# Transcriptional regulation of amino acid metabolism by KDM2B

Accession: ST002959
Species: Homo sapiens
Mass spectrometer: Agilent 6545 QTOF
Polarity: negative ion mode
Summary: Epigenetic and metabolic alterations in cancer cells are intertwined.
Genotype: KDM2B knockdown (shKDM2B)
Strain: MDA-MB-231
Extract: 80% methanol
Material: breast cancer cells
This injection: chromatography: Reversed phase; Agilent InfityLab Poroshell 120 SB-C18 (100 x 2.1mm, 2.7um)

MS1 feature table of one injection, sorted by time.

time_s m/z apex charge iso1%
1074 303.008 4.4e4 - -
1074 343.249 4.3e4 - -
1075 451.274 4.0e4 - -
1075 365.231 3.8e4 - -
1077 201.022 4.5e4 - -
1077 638.594 1.0e5 - -
1077 391.252 7.9e4 1 26
1077 128.996 4.5e4 - -
1077 438.300 3.9e4 - -
1077 627.561 3.8e4 - -
1078 473.283 3.4e5 1 31
1078 553.495 5.2e4 - -
1078 331.022 4.5e4 - -
1078 631.440 4.2e4 - -
1078 393.172 6.5e4 - -
1079 583.533 5.2e4 - -
1079 265.148 4.4e4 - -
1080 462.300 3.8e4 - -
1081 489.362 8.4e4 - -
1081 582.530 2.1e5 - -
1081 381.018 5.4e4 - -
1081 335.073 5.2e4 - -
1081 435.007 3.9e4 - -
1082 381.337 4.6e4 1 35
1082 571.497 8.1e4 - -
1082 459.379 5.0e4 - -
1082 367.264 5.0e4 1 32
1083 303.008 3.9e4 - -
1083 269.212 4.7e4 - -
1084 613.429 5.5e4 - -
1084 415.021 5.1e4 - -
1084 393.018 3.8e4 - -
1084 458.375 2.8e5 - -
1084 102.955 1.2e5 - -
1084 399.276 8.9e4 1 24
1084 351.009 7.9e4 - -
1084 525.357 7.9e4 - -
1084 180.988 7.3e4 - -
1084 469.029 6.5e4 - -
1084 551.403 5.7e4 - -
1084 451.038 5.4e4 - -
1084 188.932 4.3e4 - -
1084 371.015 4.1e4 - -
1084 411.243 3.7e4 - -
1085 537.386 1.6e5 1 31
1085 418.344 7.8e4 - -
1085 285.244 2.0e5 1 19
1085 587.432 3.6e4 1 56
1087 385.315 1.0e5 - -
1087 627.378 4.3e4 - -
1087 417.341 2.5e5 - -
1088 303.007 4.4e4 - -
1088 509.334 4.2e4 1 38
1089 401.310 5.4e4 - -
1089 201.022 4.8e4 - -
1089 629.444 4.1e4 - -
1089 355.286 5.6e4 1 26
1089 146.011 4.6e4 - -
1090 303.233 5.3e4 - -
1091 435.211 1.2e5 1 28
1091 551.033 4.6e4 - -
1091 110.984 4.1e4 - -
1091 610.561 1.8e5 - -
1091 331.022 5.0e4 - -
1091 417.017 3.8e4 - -
1092 615.426 4.5e4 - -
1092 257.006 4.4e4 - -
1092 295.060 3.8e4 - -
1093 447.027 5.1e4 - -
1093 597.304 3.9e4 1 53
1093 599.530 6.3e4 - -
1094 353.004 4.6e4 - -
1094 116.999 1.3e5 - -
1094 367.246 5.4e4 - -
1094 405.284 4.8e4 - -
1094 611.564 4.4e4 - -
1094 385.011 4.3e4 - -
1095 571.419 6.7e4 1 40
1097 115.919 6.8e4 - -
1097 405.265 4.4e4 - -
1097 363.028 4.1e4 - -
1098 612.432 6.6e4 - -
1098 613.429 6.0e4 - -
1098 570.423 5.1e4 - -
1098 657.436 4.5e4 1 48
1099 329.269 1.2e5 1 21
1099 355.020 1.1e5 - -
1099 491.387 9.1e4 1 41
1099 128.996 7.3e4 - -
1099 315.027 5.4e4 - -
1099 656.439 4.7e4 - -
1099 403.002 3.7e4 - -
1099 479.033 3.7e4 - -
1099 501.415 1.8e5 1 30
1099 480.310 1.7e5 1 25
1099 339.200 1.1e5 - -
1099 443.280 7.7e4 1 26
1099 442.284 6.4e4 - -
1099 500.419 5.0e4 - -
1099 585.436 4.9e4 - -
1099 413.222 4.8e4 - -
1099 467.014 3.7e4 - -
1100 345.282 9.6e4 1 29
1100 351.252 6.4e4 - -
1100 495.028 3.9e4 - -
1100 144.991 1.2e5 - -
1100 273.127 4.6e4 - -
1100 294.982 3.7e4 - -
1101 429.194 8.6e4 - -
1101 419.032 5.9e4 - -
1101 586.437 4.4e4 - -
1102 180.988 7.7e4 - -
1103 337.205 2.6e5 1 19
1103 804.578 6.3e4 - -
1103 299.016 5.6e4 - -
1103 367.003 5.4e4 - -
1106 269.006 5.5e4 - -
1108 413.005 3.8e4 - -
1108 152.996 6.2e4 - -
1109 337.029 8.8e4 - -
1109 481.013 4.5e4 - -
1110 473.004 5.8e4 - -
1110 267.010 5.7e4 - -
1111 431.016 5.1e4 - -
1111 413.025 5.0e4 - -
1112 226.994 2.4e5 - -
1112 373.011 1.2e5 - -
1112 568.361 7.7e4 1 36
1112 440.998 4.7e4 - -
1112 347.052 4.4e4 - -
1112 547.021 3.7e4 - -
1113 264.037 2.8e5 - -
1113 403.001 4.6e4 - -
1113 417.000 4.6e4 - -
1113 445.031 3.7e4 - -
1113 97.719 4.7e4 - -
1114 278.051 1.4e5 - -
1114 242.943 8.4e4 - -
1114 164.041 8.0e4 - -
1114 285.001 7.0e4 - -
1114 283.000 4.9e4 - -
1114 418.996 4.9e4 - -
1115 265.033 2.4e5 - -
1115 307.194 2.3e5 1 20
1115 197.807 1.6e5 - -
1115 195.810 1.3e5 - -
1115 223.020 1.2e5 - -
1115 162.042 9.8e4 - -
1115 170.986 7.9e4 - -
1115 302.050 4.3e4 - -
1115 435.007 4.0e4 - -
1115 241.010 2.1e5 - -
1115 295.060 9.3e4 - -
1115 288.077 9.0e4 - -
1115 244.069 7.1e4 - -
1115 223.848 5.6e4 - -
1115 141.993 5.5e4 - -
1115 451.003 4.6e4 - -
1115 268.985 4.5e4 - -
1115 253.010 4.4e4 - -
1116 209.003 1.9e5 1 8
1116 207.046 1.4e5 - -
1117 334.076 1.8e5 - -
1117 323.014 1.3e5 - -
1117 160.975 1.3e5 - -
1117 286.997 6.6e4 - -
1117 348.059 5.0e4 - -
1117 229.882 4.9e4 - -
1117 127.000 4.8e4 - -
1117 326.989 7.1e4 - -
1118 291.066 2.9e5 - -
1118 194.988 1.9e5 - -
1118 365.063 3.7e4 - -
1119 245.066 2.8e5 - -
1119 92.994 1.8e5 - -
1119 384.994 3.7e4 - -
1120 294.064 1.4e5 - -
1120 110.974 7.0e4 - -
1120 301.012 6.2e4 - -
1120 360.072 4.8e4 - -
1120 146.030 7.0e4 - -
1121 289.073 2.7e5 - -
1121 251.054 2.2e5 - -
1121 172.027 1.4e5 - -
1121 293.069 8.3e4 - -
1121 317.007 6.9e4 - -
1121 160.027 6.6e4 - -
1121 98.948 3.8e4 - -
1122 116.999 3.5e5 - -
1122 202.019 3.3e5 - -
1122 148.027 1.8e5 - -
1122 165.037 1.4e5 - -
1122 333.080 1.3e5 - -
1122 363.072 5.3e4 - -
1122 163.004 1.6e5 - -
1123 150.025 3.4e5 - -
1123 230.054 2.5e5 - -
1123 118.035 2.5e5 - -
1123 251.969 9.3e4 - -
1123 172.829 7.5e4 - -
1123 126.880 7.0e4 - -
1123 185.006 6.7e4 - -
1123 107.012 3.8e4 - -
1124 237.038 3.1e5 - -
1124 206.016 1.9e5 - -
1124 187.043 1.6e5 - -
1124 133.010 1.5e5 - -
1124 201.022 1.4e5 - -
1124 144.032 1.3e5 - -
1124 136.908 1.0e5 - -
1124 296.617 6.3e4 2 42
1124 266.017 4.2e4 - -
1124 186.046 3.9e4 - -
1125 250.057 2.8e5 - -
1125 318.068 1.9e5 - -
1125 145.028 1.8e5 - -
1125 207.046 1.5e5 - -
1125 128.877 5.3e4 - -
1125 221.851 5.2e4 - -
1125 402.044 4.7e4 - -
1125 347.053 3.9e4 - -
1125 236.041 3.5e5 - -
1125 274.061 3.5e5 - -
1125 178.017 3.3e5 - -
1125 193.030 1.9e5 - -
1125 192.033 1.9e5 - -
1125 164.835 1.4e5 - -
1125 335.073 1.1e5 - -
1125 168.835 1.1e5 - -
1125 293.028 8.1e4 - -
1125 364.068 7.9e4 - -
1125 345.061 7.3e4 - -
1125 351.048 7.1e4 - -
1125 255.026 5.9e4 - -
1126 321.057 3.6e5 - -
1126 157.015 2.7e5 - -
1126 192.928 1.9e5 - -
1126 170.832 1.6e5 - -
1126 129.020 1.1e5 - -
1126 222.024 9.2e4 - -
1126 252.967 7.7e4 - -
1126 349.055 1.3e5 - -
1126 199.804 9.0e4 - -
1126 320.886 7.8e4 - -
1126 344.064 4.2e4 - -
1126 135.006 4.0e4 - -
1126 174.828 3.9e4 - -
1127 103.919 8.0e4 - -
1127 352.871 4.9e4 - -
1128 281.045 1.8e5 - -
1128 350.052 1.3e5 - -
1128 287.038 6.8e4 - -
1129 280.048 2.6e5 - -
1129 149.023 2.4e5 - -
1129 173.027 2.4e5 - -
1129 180.899 1.7e5 - -
1129 279.053 1.3e5 - -
1129 303.056 9.8e4 - -
1129 182.896 6.1e4 - -
1129 208.045 4.6e4 - -
1129 189.931 1.2e5 - -
1129 332.041 1.2e5 - -
1129 331.045 1.1e5 - -
1129 348.059 6.0e4 - -
1129 415.065 4.4e4 - -
1130 215.042 8.0e4 - -
1130 330.049 6.3e4 - -
1130 238.037 5.9e4 - -
1130 416.061 4.8e4 - -
1130 138.906 3.7e4 - -
1131 102.947 2.1e5 - -
1131 346.056 1.0e5 - -
1131 371.057 4.3e4 - -
1131 110.984 4.0e4 - -
1132 134.864 7.4e4 - -
1132 170.990 6.4e4 - -
1132 148.918 6.1e4 - -
1133 231.931 1.3e5 - -
1133 195.026 9.5e4 - -
1133 194.923 7.6e4 - -
1134 188.932 1.4e5 - -
1134 258.916 9.3e4 - -
1134 288.034 9.1e4 - -
1134 372.053 4.3e4 - -
1134 194.029 9.6e4 - -
1135 132.012 1.1e5 - -
1137 132.867 1.4e5 - -
1137 292.049 1.1e5 - -
1137 145.941 6.4e4 - -
1138 117.018 1.7e5 - -
1138 163.039 7.2e4 - -
1139 196.984 5.4e4 - -
1139 358.038 4.1e4 - -
1140 362.875 3.7e4 - -
1140 238.996 4.9e4 - -
1140 591.965 4.3e4 - -
1142 547.956 5.9e4 - -
1143 524.929 3.8e4 - -
1144 291.052 6.5e4 - -
1147 293.045 6.7e4 - -
1147 590.927 5.8e4 - -
1147 144.990 6.9e4 - -
1151 103.919 4.4e4 - -
1151 164.926 8.6e4 - -
1154 403.555 6.2e4 - -
1155 426.022 1.3e5 - -
1163 101.023 8.4e4 - -
1163 402.994 5.7e4 - -
1163 138.984 3.9e4 - -
1164 382.550 7.4e4 2 36
1164 103.919 3.9e4 - -
1166 158.977 8.0e4 - -
1167 189.018 5.3e4 - -
1168 442.018 5.4e4 - -
1172 209.027 4.5e4 - -
1172 188.022 4.5e4 - -
1173 221.946 1.1e5 - -
1174 234.026 9.0e4 - -
1174 203.034 3.8e4 - -
1175 581.931 3.9e4 - -
1175 235.022 7.1e4 - -
1175 190.018 6.3e4 - -
1177 233.030 3.9e4 - -
1180 176.024 7.2e4 - -
1182 604.905 5.7e4 - -
1184 163.041 1.1e5 - -
1186 567.915 1.5e5 - -
1190 165.020 1.3e5 - -
1193 98.954 1.2e5 - -
1195 228.885 3.8e4 - -
1196 289.058 8.4e4 - -
1201 229.882 6.2e4 - -
1248 174.008 6.7e4 - -
1257 174.045 7.1e4 - -
1257 235.925 3.3e5 - -
1259 205.013 3.9e4 - -
1273 207.931 1.6e5 - -
1274 225.897 4.5e4 - -
1307 173.025 3.8e4 - -
1344 147.010 9.8e4 - -
1352 146.937 1.0e5 - -
1355 174.045 8.0e4 - -
1357 147.010 1.1e5 - -
1359 173.044 3.7e4 - -
1371 146.937 9.8e4 - -
1373 165.020 6.5e4 - -
1375 164.926 5.9e4 - -
1381 174.008 6.0e4 - -
1384 165.020 6.6e4 - -
1388 146.937 1.0e5 - -
1390 174.045 7.0e4 - -
1394 146.937 1.0e5 - -
1396 174.008 7.0e4 - -
1396 165.020 6.2e4 - -
1402 146.937 9.8e4 - -
1403 174.008 6.7e4 - -
1405 164.926 6.0e4 - -
1413 147.010 1.1e5 - -
1416 165.020 5.9e4 - -
1439 174.045 7.4e4 - -
1442 165.020 6.1e4 - -
1454 147.010 1.0e5 - -
1483 147.010 1.1e5 - -
1600 190.928 1.3e5 - -
1608 116.927 2.5e5 - -
1609 115.919 6.4e4 - -
1617 117.018 9.9e4 - -
1618 174.008 6.1e4 - -
1621 190.928 1.2e5 - -
1622 190.997 1.2e5 - -
1634 190.997 1.2e5 - -
1638 174.045 6.8e4 - -
1651 190.928 1.3e5 - -
1656 190.997 1.2e5 - -
1673 174.008 6.1e4 - -
1684 190.928 1.3e5 - -
1693 174.008 6.1e4 - -
1694 190.928 1.4e5 - -
1714 174.045 7.1e4 - -
1716 190.928 1.3e5 - -
1740 190.997 1.2e5 - -
1760 190.997 1.2e5 - -
1774 190.997 1.2e5 - -
1785 190.928 1.2e5 - -
1789 190.997 1.2e5 - -
